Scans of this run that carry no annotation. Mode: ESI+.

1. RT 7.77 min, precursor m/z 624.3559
86.094=11 95.084=12 104.106=10 157.059=9 184.073=100 341.301=13 345.208=11 354.312=11 395.311=10 439.347=22 440.342=11 613.792=10 621.491=12 622.379=10

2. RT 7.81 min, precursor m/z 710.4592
83.045=9 113.055=10 125.012=9 136.040=8 184.074=100 275.193=8 341.306=8 423.089=8 449.362=10 567.381=8 631.290=8 660.415=12 661.430=8 708.491=8

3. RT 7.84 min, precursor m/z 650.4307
153.015=8 183.991=8 184.073=100 185.070=16 256.110=9 319.217=8 325.061=10 396.343=8 461.154=9 466.304=15 467.334=11 478.309=8 648.365=10 650.428=16

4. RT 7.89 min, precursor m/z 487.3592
116.048=14 144.984=10 159.116=10 160.977=10 164.933=10 183.094=10 185.084=11 256.271=11 293.186=13 313.271=11 428.224=11 440.874=10 441.179=11 487.360=100

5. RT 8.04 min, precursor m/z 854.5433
139.111=11 169.193=13 184.071=100 184.104=13 187.107=11 377.262=14 388.777=11 395.334=11 483.365=11 681.351=12 821.565=15 836.504=17 851.528=37 852.541=26

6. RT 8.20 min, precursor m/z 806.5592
97.070=15 144.071=15 146.034=18 184.073=100 184.107=15 185.071=27 280.965=15 354.171=15 370.984=15 453.346=16 469.176=14 688.458=15 720.430=16 806.560=19

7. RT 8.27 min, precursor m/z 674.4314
131.067=11 146.985=10 166.063=9 166.920=9 184.071=100 185.080=11 206.106=10 317.157=10 327.104=9 344.928=9 355.226=10 506.341=9 555.362=9 657.137=10

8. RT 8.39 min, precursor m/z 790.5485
87.042=12 105.068=16 145.085=13 149.135=13 184.074=100 185.077=19 255.001=14 260.869=14 269.228=13 448.121=13 602.386=15 606.482=13 606.549=12 786.475=13

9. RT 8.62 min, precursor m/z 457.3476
96.920=15 97.097=13 139.012=16 153.120=11 162.902=11 250.758=14 261.135=12 323.296=15 333.243=13 337.199=11 389.149=12 390.990=11 454.332=12 457.350=100

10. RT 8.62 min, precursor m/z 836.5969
152.165=10 184.072=100 185.076=12 186.119=9 208.137=9 379.270=11 478.235=10 511.995=9 654.471=10 777.464=12 778.457=10 800.568=14 834.596=10 836.603=15

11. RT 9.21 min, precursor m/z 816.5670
108.086=5 131.085=5 163.118=5 184.073=100 185.078=12 187.148=5 205.156=5 261.093=5 342.374=5 629.474=10 753.484=5 754.480=9 814.566=6 816.578=14

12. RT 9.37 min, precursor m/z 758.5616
99.079=12 184.074=100 185.073=13 205.116=13 212.110=10 239.877=10 247.235=10 320.236=10 341.311=10 385.319=10 618.152=10 619.562=10 671.342=10 725.398=12

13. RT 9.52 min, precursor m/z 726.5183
145.091=12 168.034=13 175.132=22 184.069=12 186.123=15 187.123=13 233.174=19 244.165=13 331.250=15 590.206=12 685.362=16 685.432=100 686.442=69 687.438=15

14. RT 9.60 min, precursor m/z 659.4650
155.067=14 158.047=16 312.219=13 322.192=17 332.297=13 363.194=14 383.209=15 495.260=71 527.463=13 545.358=15 551.323=33 605.484=13 616.266=12 659.469=100

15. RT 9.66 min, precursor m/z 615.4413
82.945=14 143.104=8 184.074=10 227.132=10 278.195=8 297.230=8 311.304=8 328.251=9 336.197=8 364.237=8 415.258=9 455.349=8 612.852=8 615.440=100

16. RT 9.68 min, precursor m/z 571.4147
111.083=13 133.088=15 135.075=13 163.113=17 223.091=13 227.036=16 242.275=13 273.067=13 333.189=15 388.259=13 390.157=12 405.333=13 569.307=15 571.416=100

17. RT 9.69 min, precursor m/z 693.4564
129.060=12 395.302=10 419.995=10 437.223=12 438.226=10 438.810=10 439.193=10 607.384=11 649.448=13 663.438=12 689.663=10 690.294=18 691.447=14 693.452=100

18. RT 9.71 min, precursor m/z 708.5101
206.134=16 365.353=16 417.769=21 495.266=45 495.323=16 496.269=20 551.331=100 552.333=38 607.397=85 608.391=41 663.451=60 664.456=47 665.448=17 706.797=16

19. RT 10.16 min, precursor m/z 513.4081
121.102=11 140.060=11 239.139=9 255.992=10 256.270=10 309.804=10 314.214=9 336.798=10 363.831=10 381.808=14 469.313=10 471.464=10 475.457=13 513.412=100

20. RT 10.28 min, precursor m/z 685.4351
115.108=18 117.087=22 117.104=20 138.055=19 140.957=18 157.101=19 215.152=17 281.831=17 449.970=19 528.985=20 552.335=18 683.586=21 683.668=17 685.441=100

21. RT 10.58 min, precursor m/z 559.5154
131.089=11 153.024=15 157.120=12 177.068=11 193.098=12 240.885=12 264.984=12 310.318=13 340.760=14 361.952=11 385.745=12 536.900=12 557.442=16 559.512=100

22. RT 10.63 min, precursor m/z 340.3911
85.108=13 163.143=8 164.931=10 226.259=5 283.154=9 313.211=11 340.393=100

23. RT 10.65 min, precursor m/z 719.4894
87.046=53 117.089=53 158.127=48 190.897=56 206.149=100 207.140=50 230.990=52 233.182=45 235.157=45 244.173=61 261.161=46 342.812=48 380.016=44 386.996=47

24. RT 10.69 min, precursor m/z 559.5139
125.029=4 135.005=6 176.064=3 184.887=6 219.056=4 255.232=4 257.913=4 284.835=4 513.359=3 515.319=5 521.222=3 557.428=4 557.515=4 559.513=100

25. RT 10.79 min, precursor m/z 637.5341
87.042=13 90.975=14 221.029=13 282.312=12 283.260=14 299.306=13 339.275=14 343.083=15 370.366=13 374.328=15 398.978=12 470.238=14 571.288=13 637.533=100

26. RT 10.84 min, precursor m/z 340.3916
147.071=13 184.884=11 227.147=11 229.093=9 275.338=6 281.107=12 284.282=8 297.340=9 327.340=10 340.394=100

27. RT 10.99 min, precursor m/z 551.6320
123.119=17 192.003=15 202.947=15 213.008=18 285.017=18 312.807=15 313.178=100 319.341=17 323.994=14 397.071=16 405.906=14 469.068=14 547.510=14 551.638=28

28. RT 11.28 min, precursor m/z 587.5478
172.979=10 175.032=11 216.928=17 255.115=11 255.153=15 295.181=11 352.791=12 444.987=10 500.142=14 512.870=11 536.376=12 546.050=11 571.940=16 587.544=100

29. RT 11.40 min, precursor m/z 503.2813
80.948=12 135.003=11 142.057=12 161.012=13 242.851=16 252.871=18 341.203=12 343.161=13 399.230=13 445.184=16 457.331=14 501.335=15 501.393=12 503.284=100

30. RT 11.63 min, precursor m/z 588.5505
87.046=32 158.959=29 194.036=27 200.114=35 226.955=25 227.135=25 242.839=35 249.799=26 423.277=31 465.141=25 507.316=29 578.821=34 586.529=35 588.557=100

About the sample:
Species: Mus musculus
Mass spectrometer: maXis
Study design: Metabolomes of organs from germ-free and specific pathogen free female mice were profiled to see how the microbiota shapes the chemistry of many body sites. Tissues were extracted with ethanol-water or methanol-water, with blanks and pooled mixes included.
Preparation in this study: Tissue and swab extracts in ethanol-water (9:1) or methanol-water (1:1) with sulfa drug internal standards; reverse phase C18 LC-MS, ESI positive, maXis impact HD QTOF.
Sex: female
Extract: ethanol-water (9:1)
Method: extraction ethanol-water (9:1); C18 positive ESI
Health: healthy
Genotype: specific pathogen free
Title: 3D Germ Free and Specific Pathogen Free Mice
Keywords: mouse
